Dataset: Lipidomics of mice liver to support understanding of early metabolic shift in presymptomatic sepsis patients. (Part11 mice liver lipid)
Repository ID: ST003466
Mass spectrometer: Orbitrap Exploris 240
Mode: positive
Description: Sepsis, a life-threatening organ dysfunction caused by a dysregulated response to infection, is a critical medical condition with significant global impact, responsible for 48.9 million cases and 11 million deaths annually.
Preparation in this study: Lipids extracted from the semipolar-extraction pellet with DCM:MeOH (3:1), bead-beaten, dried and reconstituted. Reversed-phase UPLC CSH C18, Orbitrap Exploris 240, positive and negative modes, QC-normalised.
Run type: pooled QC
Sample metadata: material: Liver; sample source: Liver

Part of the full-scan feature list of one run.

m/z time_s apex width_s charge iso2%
823.605 797 1.4e6 5 - -
779.241 797 1.1e6 5 - -
748.552 797 1.1e6 6 - -
756.561 797 1.0e6 12 - -
776.076 797 8.6e5 9 - -
769.565 797 8.5e5 10 - -
810.471 797 8.1e5 7 - -
754.887 797 7.8e5 6 - -
836.115 797 7.6e5 6 - -
789.021 797 6.7e5 6 - -
808.720 797 6.6e5 7 - -
814.346 797 6.6e5 5 - -
803.715 797 5.7e5 3 - -
746.889 797 4.9e5 7 - -
778.910 797 4.5e5 6 - -
1296.344 797 3.4e6 4 1 -
536.613 797 2.8e6 5 1 -
773.653 797 2.7e6 5 1 -
810.598 797 1.2e6 6 1 -
792.585 797 1.2e6 7 - -
764.567 797 1.2e6 9 - -
810.721 797 9.4e5 5 - -
1353.402 797 7.9e5 4 - -
828.609 797 7.7e5 6 - -
792.333 797 7.6e5 3 - -
819.977 797 7.5e5 4 - -
748.440 797 7.0e5 4 - -
812.351 797 6.9e5 5 - -
816.599 797 6.6e5 7 - -
1121.221 797 6.3e5 3 - -
1222.325 798 2.2e6 4 1 -
790.583 798 1.4e6 10 - -
844.647 798 1.1e6 5 - -
751.554 798 1.1e6 3 - -
793.584 798 1.1e6 8 - -
808.593 798 1.1e6 9 - -
785.581 798 9.7e5 5 - -
775.906 798 9.7e5 3 - -
821.606 798 9.1e5 8 - -
798.087 798 8.3e5 5 - -
859.756 798 8.0e5 4 - -
785.689 798 7.8e5 5 - -
826.857 798 7.3e5 4 - -
927.689 798 7.2e5 7 - -
781.452 798 7.1e5 5 - -
763.066 798 7.1e5 6 - -
798.476 798 7.0e5 5 - -
764.453 798 6.7e5 8 3 -
849.598 798 6.6e5 3 - -
815.850 798 5.5e5 5 - -
759.439 798 5.2e5 3 - -
766.235 798 1.6e6 4 - -
801.589 798 1.3e6 9 - -
772.573 798 1.1e6 5 - -
795.364 798 9.8e5 3 - -
817.604 798 9.6e5 9 - -
759.562 798 9.2e5 7 - -
389.397 798 8.7e5 14 - -
753.111 798 8.3e5 3 - -
770.902 798 8.1e5 7 - -
801.464 798 7.7e5 5 - -
758.113 798 7.6e5 5 - -
759.672 798 7.3e5 7 - -
767.788 798 6.9e5 5 - -
783.911 798 6.8e5 7 - -
787.246 798 6.6e5 8 - -
766.011 798 5.9e5 7 - -
771.233 798 5.2e5 6 - -
843.245 798 4.9e5 5 - -
805.034 798 4.7e5 5 - -
1003.286 798 4.2e5 3 - -
788.577 799 1.1e6 10 - -
777.461 799 8.9e5 5 - -
806.479 799 8.8e5 4 - -
806.597 799 8.8e5 9 - -
785.465 799 8.8e5 7 - -
790.469 799 8.4e5 5 - -
782.354 799 7.9e5 5 - -
805.097 799 7.3e5 7 - -
950.704 799 6.9e5 10 - -
756.447 799 6.2e5 4 - -
783.328 799 6.1e5 4 - -
771.015 799 6.0e5 6 - -
779.130 799 5.7e5 5 - -
790.330 799 5.7e5 5 - -
751.776 799 5.2e5 5 - -
749.998 799 5.0e5 5 - -
819.605 800 1.2e6 3 - -
795.255 800 8.5e5 4 3 -
848.654 800 7.7e5 3 - -
814.100 800 7.0e5 7 - -
756.226 800 5.7e5 5 - -
683.501 800 5.4e5 7 - -
1310.252 800 5.4e5 10 1 -
757.560 800 5.2e5 8 - -
857.755 800 4.7e5 3 - -
755.559 800 4.1e5 3 - -
982.257 800 1.4e6 3 1 -
610.540 800 8.7e5 3 - -
756.337 800 7.3e5 7 - -
